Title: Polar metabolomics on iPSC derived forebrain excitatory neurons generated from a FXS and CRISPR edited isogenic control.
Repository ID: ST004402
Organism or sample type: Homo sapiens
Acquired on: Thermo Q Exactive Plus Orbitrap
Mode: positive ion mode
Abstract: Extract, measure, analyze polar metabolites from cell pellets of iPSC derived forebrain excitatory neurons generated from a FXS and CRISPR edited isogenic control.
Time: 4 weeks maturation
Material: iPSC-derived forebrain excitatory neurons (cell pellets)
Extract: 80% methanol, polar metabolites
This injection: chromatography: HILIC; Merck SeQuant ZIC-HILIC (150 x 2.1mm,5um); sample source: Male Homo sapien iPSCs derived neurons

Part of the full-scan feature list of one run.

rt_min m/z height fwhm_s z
3.79 180.138 1.4e5 67 -
3.79 206.093 1.1e5 26 -
3.79 162.103 9.1e4 36 -
3.79 123.092 7.1e4 140 -
3.79 110.097 6.1e4 101 -
3.79 158.173 5.9e4 39 -
3.79 199.108 4.4e4 19 -
3.79 132.121 4.0e4 36 -
3.79 183.088 4.0e4 30 -
3.79 105.074 3.5e4 46 -
3.79 220.169 2.9e4 12 -
3.81 144.982 3.0e5 88 -
3.81 114.128 1.1e5 146 -
3.81 181.108 7.0e4 136 -
3.81 164.070 5.9e4 101 -
3.81 180.113 5.6e4 74 -
3.81 124.040 4.8e4 42 -
3.84 124.076 1.7e5 49 -
3.84 244.154 1.3e5 26 -
3.84 122.043 6.5e4 20 -
3.84 171.078 5.7e4 17 -
3.84 226.012 5.3e4 30 -
3.84 163.075 4.1e4 59 -
3.84 184.133 3.9e4 44 -
3.86 102.128 2.0e5 159 -
3.86 149.082 2.0e5 135 -
3.86 196.077 6.2e4 10 -
3.86 198.088 6.1e4 94 -
3.86 113.082 5.8e4 93 -
3.86 161.082 5.6e4 68 -
3.86 149.074 4.2e4 12 -
3.89 134.060 4.4e5 17 1
3.89 271.074 1.1e5 20 -
3.89 289.118 5.2e4 16 -
3.89 135.081 5.0e4 49 -
3.89 191.029 3.6e4 13 -
3.89 194.104 3.4e4 9 -
3.91 130.123 4.9e5 91 -
3.91 114.092 3.1e5 33 -
3.91 94.066 1.4e5 54 -
3.91 170.074 8.7e4 16 -
3.91 267.195 4.6e4 17 -
3.91 178.086 4.5e4 32 -
3.91 238.180 3.9e4 29 -
3.91 133.097 3.6e4 10 -
3.91 85.040 3.4e4 12 -
3.91 192.124 3.0e4 16 -
3.94 118.082 6.9e4 26 -
3.94 82.066 4.1e4 28 -
3.94 178.035 3.1e4 9 -
3.96 85.029 1.2e5 10 -
3.96 229.155 6.0e4 33 -
3.96 182.190 4.1e4 30 -
3.98 164.107 4.7e4 10 -
3.98 181.097 4.1e4 64 -
3.98 296.051 3.9e4 20 -
4.03 209.102 7.6e4 29 -
4.03 130.050 5.3e4 33 -
4.03 246.134 4.8e4 14 -
4.03 269.211 4.4e4 62 -
4.03 232.135 4.1e4 10 -
4.03 183.088 3.8e4 13 -
4.03 142.948 3.3e4 22 -
4.06 118.123 1.6e5 22 -
4.06 203.121 8.7e4 78 -
4.06 232.118 6.5e4 29 -
4.06 167.154 6.3e4 142 -
4.06 201.139 5.1e4 57 -
4.06 182.118 4.9e4 32 -
4.06 214.144 4.1e4 26 -
4.06 87.045 3.8e4 12 -
4.06 196.108 3.5e4 13 -
4.06 144.113 3.5e4 7 -
4.06 162.091 3.4e4 10 -
4.08 289.162 3.8e5 13 -
4.08 132.102 3.0e5 32 -
4.08 245.136 2.4e5 9 -
4.08 155.154 1.8e5 110 -
4.08 231.120 1.1e5 16 -
4.08 214.107 9.0e4 33 -
4.08 173.081 9.0e4 25 -
4.08 145.105 7.5e4 42 -
4.08 169.986 5.2e4 46 -
4.08 188.107 4.5e4 29 -
4.08 183.113 3.8e4 26 -
4.08 141.983 3.4e4 19 -
4.08 550.628 2.9e4 20 -
4.10 85.029 1.6e5 19 -
4.10 204.088 6.8e4 123 -
4.10 168.077 6.7e4 78 -
4.10 98.080 6.2e4 93 -
4.10 236.092 4.8e4 15 -
4.10 125.038 4.3e4 9 -
4.10 252.025 3.9e4 32 -
4.10 175.090 3.2e4 26 -
4.10 124.112 2.9e4 9 -
4.13 217.118 7.8e4 30 -
4.13 212.103 7.4e4 30 -
4.13 103.095 6.4e4 133 -
4.13 132.121 4.2e4 29 -
